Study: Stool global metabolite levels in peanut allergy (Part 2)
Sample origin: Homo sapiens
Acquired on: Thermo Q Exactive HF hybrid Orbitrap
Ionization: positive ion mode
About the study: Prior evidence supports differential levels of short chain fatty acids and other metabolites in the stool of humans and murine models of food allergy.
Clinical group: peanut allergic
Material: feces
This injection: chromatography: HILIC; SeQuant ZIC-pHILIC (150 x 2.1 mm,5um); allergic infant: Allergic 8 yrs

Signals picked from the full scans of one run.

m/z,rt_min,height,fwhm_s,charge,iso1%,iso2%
217.1173,9.90,2.0e5,23,-,-,-
355.1957,9.90,1.9e5,19,-,-,-
343.1881,9.90,1.8e5,25,-,-,-
186.0766,9.90,1.8e5,9,-,-,-
244.1279,9.90,1.7e5,17,-,-,-
290.1246,9.90,1.6e5,33,-,-,-
180.0771,9.90,1.6e5,22,-,-,-
185.0807,9.90,1.6e5,16,-,-,-
261.1094,9.90,1.5e5,37,-,-,-
175.5740,9.90,1.5e5,20,-,-,-
173.0422,9.90,1.5e5,6,-,-,-
176.6850,9.90,1.4e5,15,-,-,-
138.0552,9.90,1.4e5,21,-,-,-
149.1175,9.90,1.3e5,24,-,-,-
252.1082,9.90,1.2e5,22,-,-,-
317.2201,9.90,1.2e5,13,-,-,-
187.0604,9.90,1.2e5,9,-,-,-
187.0717,9.90,1.1e5,13,-,-,-
370.1512,9.90,1.1e5,8,-,-,-
216.0857,9.90,1.1e5,15,-,-,-
204.0986,9.92,4.0e5,16,-,-,-
225.1242,9.92,3.9e5,18,-,-,-
169.0975,9.92,3.7e5,34,-,-,-
257.1118,9.92,3.6e5,28,-,-,-
274.1409,9.92,3.5e5,47,-,-,-
341.1724,9.92,2.8e5,37,-,-,-
339.1644,9.92,2.7e5,15,-,-,-
167.0702,9.92,2.5e5,12,-,-,-
100.0762,9.92,2.5e5,13,-,-,-
164.0921,9.92,2.3e5,10,-,-,-
261.1819,9.92,2.2e5,15,-,-,-
270.0958,9.92,2.1e5,33,-,-,-
244.1303,9.92,2.1e5,30,-,-,-
139.0757,9.92,1.8e5,6,-,-,-
261.1065,9.92,1.8e5,12,-,-,-
214.0912,9.92,1.8e5,23,-,-,-
252.0845,9.92,1.7e5,6,-,-,-
238.1083,9.92,1.7e5,13,-,-,-
234.0760,9.92,1.5e5,14,-,-,-
246.0978,9.92,1.5e5,18,-,-,-
264.1077,9.92,1.4e5,22,-,-,-
112.1127,9.92,1.4e5,17,-,-,-
303.1182,9.92,1.4e5,8,-,-,-
308.1324,9.92,1.4e5,16,-,-,-
146.0930,9.92,1.4e5,12,-,-,-
250.0919,9.92,1.3e5,22,-,-,-
202.1192,9.92,1.3e5,11,-,-,-
147.1149,9.92,1.3e5,9,-,-,-
258.1096,9.92,1.3e5,17,-,-,-
180.0865,9.92,1.2e5,10,-,-,-
174.1242,9.92,1.1e5,9,-,-,-
299.1584,9.95,7.3e5,18,1,16,-
86.0971,9.95,3.8e5,128,-,-,-
146.0865,9.95,2.8e5,8,-,-,-
178.1073,9.95,2.7e5,18,-,-,-
231.1044,9.95,1.9e5,14,-,-,-
112.0761,9.95,1.8e5,16,-,-,-
203.1025,9.95,1.6e5,18,-,-,-
126.0912,9.95,1.4e5,8,-,-,-
283.1637,9.95,1.3e5,20,-,-,-
268.1386,9.95,1.2e5,9,-,-,-
166.0157,9.98,4.6e5,6,-,-,-
341.1687,9.98,4.6e5,18,-,-,-
257.1482,9.98,4.6e5,17,-,-,-
339.1675,9.98,3.3e5,12,-,-,-
260.1953,9.98,3.1e5,23,-,-,-
225.1223,9.98,2.9e5,18,-,-,-
161.1305,9.98,2.0e5,12,-,-,-
203.0919,9.98,1.9e5,15,-,-,-
288.1060,9.98,1.9e5,18,-,-,-
363.1567,9.98,1.8e5,18,-,-,-
188.0920,9.98,1.8e5,20,-,-,-
112.1123,9.98,1.7e5,12,-,-,-
134.1178,9.98,1.6e5,17,-,-,-
269.1615,9.98,1.6e5,12,-,-,-
184.0974,9.98,1.3e5,18,-,-,-
331.0971,10.00,4.9e5,11,-,-,-
167.0529,10.00,4.7e5,16,-,-,-
140.1074,10.00,3.8e5,9,-,-,-
163.1332,10.00,3.1e5,31,-,-,-
239.1377,10.00,2.9e5,17,-,-,-
198.0768,10.00,2.5e5,22,-,-,-
238.1058,10.00,2.4e5,15,-,-,-
213.1339,10.00,2.3e5,20,-,-,-
154.0567,10.00,2.1e5,12,-,-,-
261.1791,10.00,1.8e5,20,-,-,-
147.0769,10.00,1.8e5,16,-,-,-
200.0916,10.00,1.5e5,25,-,-,-
101.0603,10.00,1.5e5,15,-,-,-
176.2123,10.00,1.4e5,15,-,-,-
172.0975,10.00,1.4e5,21,-,-,-
180.0770,10.00,1.3e5,9,-,-,-
219.1228,10.00,1.2e5,18,-,-,-
102.0553,10.02,4.9e5,17,-,-,-
160.1171,10.02,3.4e5,6,-,-,-
167.0510,10.02,2.7e5,16,-,-,-
86.0972,10.02,2.5e5,9,-,-,-
146.0853,10.02,2.3e5,18,-,-,-
274.1885,10.02,1.9e5,17,-,-,-
158.0815,10.02,1.9e5,18,-,-,-
363.1528,10.02,1.9e5,21,-,-,-
353.0824,10.02,1.8e5,8,-,-,-
353.0795,10.02,1.7e5,11,-,-,-
172.0965,10.02,1.4e5,11,-,-,-
458.2629,10.02,1.1e5,14,-,-,-
276.1066,10.02,1.1e5,27,-,-,-
166.0144,10.05,5.9e5,11,-,-,-
145.1057,10.05,4.8e5,9,-,-,-
102.0556,10.05,4.7e5,17,-,-,-
190.0597,10.05,3.2e5,11,-,-,-
74.0244,10.05,3.1e5,11,-,-,-
239.1399,10.05,3.1e5,19,-,-,-
141.0663,10.05,3.0e5,16,-,-,-
357.2000,10.05,2.2e5,12,-,-,-
213.1355,10.05,2.2e5,15,-,-,-
126.0919,10.05,2.2e5,11,-,-,-
152.1285,10.05,2.1e5,50,-,-,-
147.0227,10.05,2.1e5,16,-,-,-
97.9920,10.05,1.8e5,20,-,-,-
75.0270,10.05,1.6e5,11,-,-,-
164.0924,10.05,1.6e5,11,-,-,-
309.1457,10.05,1.5e5,9,-,-,-
231.1461,10.05,1.4e5,14,-,-,-
231.1439,10.05,1.4e5,16,-,-,-
165.5462,10.05,1.3e5,11,-,-,-
90.0919,10.05,1.3e5,8,-,-,-
194.0494,10.05,1.2e5,9,-,-,-
166.5627,10.05,1.1e5,11,-,-,-
257.1505,10.07,4.0e5,18,-,-,-
331.1006,10.07,3.4e5,12,-,-,-
246.1516,10.07,2.8e5,16,-,-,-
274.1857,10.07,2.3e5,11,-,-,-
260.1480,10.07,2.0e5,17,-,-,-
359.1939,10.07,1.9e5,11,-,-,-
237.1222,10.07,1.9e5,14,-,-,-
226.0717,10.07,1.8e5,17,-,-,-
243.0987,10.07,1.4e5,24,-,-,-
281.1479,10.07,1.4e5,14,-,-,-
328.1154,10.07,1.3e5,11,-,-,-
183.0852,10.07,1.3e5,15,-,-,-
180.1594,10.07,1.3e5,35,-,-,-
277.1387,10.07,1.3e5,13,-,-,-
316.1517,10.07,1.3e5,21,-,-,-
362.1615,10.07,1.2e5,5,-,-,-
256.0802,10.10,5.2e5,17,1,17,-
247.1642,10.10,2.6e5,12,-,-,-
283.1299,10.10,2.4e5,36,-,-,-
273.1091,10.10,2.4e5,33,-,-,-
213.0991,10.10,2.2e5,34,-,-,-
261.1262,10.10,2.2e5,25,-,-,-
171.1495,10.10,2.0e5,43,-,-,-
214.0914,10.10,1.8e5,36,-,-,-
260.1590,10.10,1.7e5,11,-,-,-
225.0860,10.10,1.7e5,14,-,-,-
287.1416,10.10,1.6e5,15,-,-,-
219.0977,10.10,1.4e5,10,-,-,-
333.1669,10.10,1.2e5,12,-,-,-
256.0825,10.13,6.5e5,13,1,14,-
213.0875,10.13,6.0e5,13,-,-,-
104.0900,10.13,5.0e5,6,-,-,-
283.1271,10.13,2.9e5,27,-,-,-
362.1571,10.13,2.5e5,19,-,-,-
247.1108,10.13,2.4e5,18,-,-,-
273.1065,10.13,2.4e5,41,-,-,-
140.0346,10.13,2.3e5,8,-,-,-
156.0661,10.13,2.3e5,13,-,-,-
227.1021,10.13,2.2e5,19,-,-,-
243.0962,10.13,1.8e5,23,-,-,-
260.1506,10.13,1.7e5,19,-,-,-
301.1408,10.13,1.6e5,14,-,-,-
260.1618,10.13,1.6e5,12,-,-,-
281.1509,10.13,1.5e5,15,-,-,-
178.0709,10.13,1.5e5,13,-,-,-
144.1386,10.13,1.5e5,18,-,-,-
291.1196,10.13,1.4e5,24,-,-,-
237.1239,10.13,1.4e5,21,-,-,-
357.2038,10.13,1.3e5,16,-,-,-
355.1851,10.13,1.1e5,30,-,-,-
104.0518,10.16,6.3e5,9,-,-,-
244.1189,10.16,6.2e5,14,1,11,-
158.0929,10.16,4.3e5,9,-,-,-
247.1666,10.16,2.5e5,13,-,-,-
163.1331,10.16,2.2e5,8,-,-,-
188.1289,10.16,1.7e5,7,-,-,-
319.1519,10.16,1.7e5,18,-,-,-
321.1640,10.16,1.5e5,15,-,-,-
230.1206,10.16,1.4e5,13,-,-,-
312.1458,10.16,1.2e5,16,-,-,-
178.1080,10.16,1.2e5,8,-,-,-
135.1020,10.18,3.9e5,13,-,-,-
219.1048,10.18,1.7e5,19,-,-,-
291.1168,10.18,1.5e5,13,-,-,-
316.1486,10.18,1.3e5,22,-,-,-
149.1178,10.18,1.3e5,18,-,-,-
357.1765,10.18,1.2e5,8,-,-,-
140.0348,10.20,2.7e5,11,-,-,-
174.1130,10.20,2.1e5,28,-,-,-
301.1378,10.20,1.8e5,19,-,-,-
272.1254,10.20,1.8e5,21,-,-,-
319.1489,10.20,1.6e5,21,-,-,-
158.0817,10.20,1.5e5,29,-,-,-
130.0499,10.20,1.3e5,6,-,-,-
315.1530,10.20,1.2e5,19,-,-,-
244.1171,10.22,6.0e5,17,1,16,-
263.1307,10.22,5.2e5,13,1,18,-
158.0930,10.22,3.2e5,8,-,-,-
134.0817,10.22,2.5e5,9,-,-,-
311.1614,10.22,2.4e5,21,-,-,-
105.0680,10.22,1.8e5,11,-,-,-
321.1672,10.22,1.7e5,13,-,-,-
347.0930,10.22,1.2e5,28,-,-,-
371.1908,10.24,5.8e5,21,1,19,12
371.1941,10.24,5.6e5,19,1,20,13
282.1347,10.24,5.4e5,19,-,-,-
311.1586,10.24,2.8e5,18,-,-,-
231.1350,10.24,2.6e5,17,-,-,-
215.1018,10.24,2.6e5,6,-,-,-
274.0906,10.24,2.6e5,17,-,-,-
141.0663,10.24,2.5e5,19,-,-,-
226.0695,10.24,1.9e5,11,-,-,-
255.1352,10.24,1.8e5,20,-,-,-
144.1389,10.24,1.7e5,15,-,-,-
228.0857,10.24,1.7e5,70,-,-,-
307.1513,10.24,1.6e5,10,-,-,-
200.0924,10.24,1.5e5,16,-,-,-
312.1423,10.24,1.2e5,18,-,-,-
347.1438,10.24,1.1e5,14,-,-,-
282.1324,10.27,6.9e5,14,-,-,-
268.1165,10.27,3.5e5,23,1,21,-
145.0977,10.27,2.4e5,13,-,-,-
192.0870,10.27,2.2e5,22,-,-,-
227.1036,10.27,2.2e5,11,-,-,-
307.1485,10.27,1.8e5,11,-,-,-
166.0866,10.27,1.8e5,19,-,-,-
343.1594,10.27,1.7e5,16,-,-,-
369.1637,10.27,1.4e5,20,-,-,-
104.0810,10.27,1.4e5,13,-,-,-
285.1094,10.27,1.3e5,11,-,-,-
103.8192,10.27,1.1e5,13,-,-,-
388.2425,10.29,3.5e5,15,-,-,-
217.1192,10.29,3.1e5,16,-,-,-
221.1205,10.29,3.0e5,16,-,-,-
244.0827,10.29,2.7e5,16,-,-,-
231.1329,10.29,2.6e5,17,-,-,-
228.0876,10.29,2.6e5,24,-,-,-
246.1824,10.29,1.8e5,20,-,-,-
130.0505,10.29,1.8e5,9,-,-,-
104.0897,10.31,3.8e5,5,-,-,-
268.1191,10.31,3.7e5,23,-,-,-
118.1094,10.31,3.4e5,6,-,-,-
329.1833,10.31,2.4e5,24,1,22,-
274.0933,10.31,2.2e5,11,-,-,-
339.1533,10.31,1.9e5,29,-,-,-
276.1621,10.31,1.4e5,13,-,-,-
105.0682,10.31,1.3e5,8,-,-,-
256.0912,10.31,1.1e5,13,-,-,-
388.2456,10.33,3.9e5,15,-,-,-
215.1032,10.33,3.3e5,13,-,-,-
329.1801,10.33,3.0e5,17,1,18,-
246.1798,10.33,2.0e5,19,-,-,-
343.1629,10.33,1.9e5,13,-,-,-
297.1436,10.33,1.9e5,15,-,-,-
97.9920,10.33,1.9e5,7,-,-,-
339.1566,10.33,1.9e5,20,-,-,-
371.1822,10.35,1.5e5,29,-,-,-
118.1098,10.37,6.5e5,11,-,-,-
164.0922,10.40,4.8e5,24,-,-,-
205.1258,10.40,2.1e5,15,-,-,-
223.1067,10.40,2.0e5,16,-,-,-
217.1174,10.40,2.0e5,19,-,-,-
172.0722,10.40,1.9e5,10,-,-,-
223.1087,10.40,1.9e5,17,-,-,-
269.1115,10.40,1.8e5,37,-,-,-
214.0718,10.40,1.6e5,17,-,-,-
287.1331,10.40,1.5e5,22,-,-,-
275.1249,10.40,1.4e5,26,-,-,-
259.0911,10.40,1.3e5,17,-,-,-
238.0693,10.40,1.2e5,10,-,-,-
166.1077,10.40,1.2e5,12,-,-,-
254.1245,10.40,1.1e5,15,-,-,-
385.1985,10.40,1.1e5,24,-,-,-
130.1595,10.42,7.3e5,24,-,-,-
371.1793,10.42,2.3e5,19,-,-,-
119.0838,10.42,2.0e5,12,-,-,-
203.1033,10.42,2.0e5,16,-,-,-
283.1383,10.42,1.7e5,29,-,-,-
269.1142,10.42,1.6e5,52,-,-,-
301.1014,10.42,1.5e5,12,-,-,-
196.0608,10.42,1.3e5,24,-,-,-
296.1731,10.42,1.3e5,15,-,-,-
276.1564,10.42,1.2e5,14,-,-,-
243.1463,10.42,1.1e5,20,-,-,-
296.1702,10.45,1.8e5,17,-,-,-
320.1436,10.45,1.6e5,23,-,-,-
224.1116,10.45,1.5e5,24,-,-,-
341.1437,10.45,1.4e5,22,-,-,-
287.1221,10.45,1.3e5,22,-,-,-
255.0965,10.47,4.9e5,10,1,17,-
250.1273,10.47,3.5e5,11,-,-,-
201.0875,10.47,3.3e5,14,-,-,-
191.1113,10.47,3.1e5,12,-,-,-
341.1474,10.47,1.4e5,15,-,-,-
255.0980,10.49,6.9e5,15,-,-,-
327.1563,10.49,5.0e5,15,1,19,-
327.1533,10.49,4.7e5,17,1,20,-
118.1102,10.49,3.5e5,8,-,-,-
242.1032,10.49,3.2e5,16,-,-,-
399.2104,10.49,1.9e5,19,-,-,-
310.1115,10.49,1.3e5,17,-,-,-
301.1044,10.49,1.3e5,16,-,-,-
298.1859,10.51,4.3e5,5,-,-,-
162.0766,10.51,4.0e5,10,-,-,-
258.1085,10.51,2.3e5,17,-,-,-
196.0612,10.51,1.3e5,18,-,-,-
169.0976,10.54,2.6e5,27,-,-,-
183.0630,10.54,1.7e5,19,-,-,-
205.1072,10.54,1.6e5,21,-,-,-
399.2149,10.54,1.5e5,18,-,-,-
228.1087,10.54,1.2e5,24,-,-,-
125.0604,10.54,1.1e5,16,-,-,-
143.0707,10.56,3.8e5,17,-,-,-
204.0985,10.56,2.5e5,11,-,-,-
258.1108,10.56,2.3e5,17,-,-,-
203.1399,10.56,2.2e5,15,-,-,-
236.1117,10.56,2.1e5,25,-,-,-
233.0624,10.56,1.8e5,26,-,-,-
161.0813,10.56,1.8e5,15,-,-,-
201.0879,10.56,1.7e5,5,-,-,-
228.1065,10.56,1.6e5,18,-,-,-
320.1467,10.56,1.4e5,22,-,-,-
400.2419,10.56,1.2e5,16,-,-,-
236.0576,10.56,1.1e5,18,-,-,-
205.0684,10.58,5.8e5,12,-,-,-
248.1482,10.58,4.1e5,13,-,-,-
219.1423,10.58,3.7e5,12,-,-,-
171.0656,10.58,3.3e5,12,-,-,-
313.1739,10.58,2.5e5,17,-,-,-
314.1215,10.58,2.1e5,18,1,21,-
313.1773,10.58,2.1e5,18,-,-,-
141.0662,10.58,2.1e5,20,-,-,-
233.0643,10.58,2.0e5,22,-,-,-
183.0634,10.58,1.9e5,15,-,-,-
211.0572,10.58,1.9e5,12,-,-,-
318.1642,10.58,1.7e5,15,-,-,-
130.0867,10.58,1.7e5,14,-,-,-
146.9807,10.58,1.5e5,20,-,-,-
224.1136,10.58,1.5e5,22,-,-,-
238.0699,10.58,1.4e5,12,-,-,-
241.1305,10.58,1.4e5,22,-,-,-
329.1688,10.58,1.4e5,25,-,-,-
351.1604,10.58,1.3e5,15,-,-,-
304.1519,10.58,1.3e5,21,-,-,-
346.1952,10.58,1.3e5,15,-,-,-
192.0873,10.58,1.3e5,25,-,-,-
318.1676,10.58,1.2e5,20,-,-,-
189.0876,10.58,1.2e5,12,-,-,-
180.0449,10.58,1.1e5,28,-,-,-
211.0587,10.60,2.2e5,17,-,-,-
125.0600,10.60,1.6e5,22,-,-,-
132.1292,10.60,1.4e5,16,-,-,-
442.1941,10.60,1.2e5,33,-,-,-
314.1246,10.63,2.4e5,18,1,19,-
270.0956,10.63,2.2e5,14,-,-,-
260.1592,10.63,1.8e5,19,-,-,-
351.1562,10.63,1.4e5,17,-,-,-
220.1553,10.63,1.3e5,18,-,-,-
305.1331,10.65,7.4e5,18,1,12,-
86.0607,10.65,3.4e5,12,-,-,-
171.1132,10.65,2.8e5,45,-,-,-
260.1616,10.65,2.1e5,17,-,-,-
329.1724,10.65,1.7e5,15,-,-,-
434.1893,10.65,1.7e5,39,-,-,-
313.1409,10.65,1.6e5,44,-,-,-
104.0517,10.65,1.4e5,14,-,-,-
220.1534,10.65,1.4e5,26,-,-,-
241.1283,10.65,1.2e5,32,-,-,-
129.0660,10.65,1.2e5,11,-,-,-
345.1642,10.65,1.2e5,32,-,-,-
243.1179,10.65,1.2e5,18,-,-,-
442.1896,10.65,1.1e5,33,-,-,-
249.1168,10.65,1.1e5,18,-,-,-
173.0925,10.67,6.6e5,14,-,-,-
146.0816,10.67,4.2e5,38,-,-,-
286.1411,10.67,2.0e5,22,-,-,-
210.1317,10.67,1.9e5,14,-,-,-
101.0603,10.67,1.4e5,15,-,-,-
371.1939,10.70,4.0e5,22,1,20,-
174.0878,10.70,3.9e5,14,-,-,-
286.1382,10.70,1.9e5,21,-,-,-
175.1084,10.70,1.2e5,18,-,-,-
204.0987,10.70,1.2e5,11,-,-,-
253.1172,10.72,2.6e5,21,-,-,-
223.0642,10.72,2.2e5,11,-,-,-
171.0658,10.72,2.2e5,7,-,-,-
213.0871,10.72,2.1e5,13,-,-,-
274.0932,10.72,1.7e5,23,-,-,-
205.1080,10.72,1.7e5,13,-,-,-
183.0989,10.72,1.1e5,17,-,-,-
161.1007,10.74,2.7e5,11,-,-,-
236.1135,10.74,2.3e5,40,-,-,-
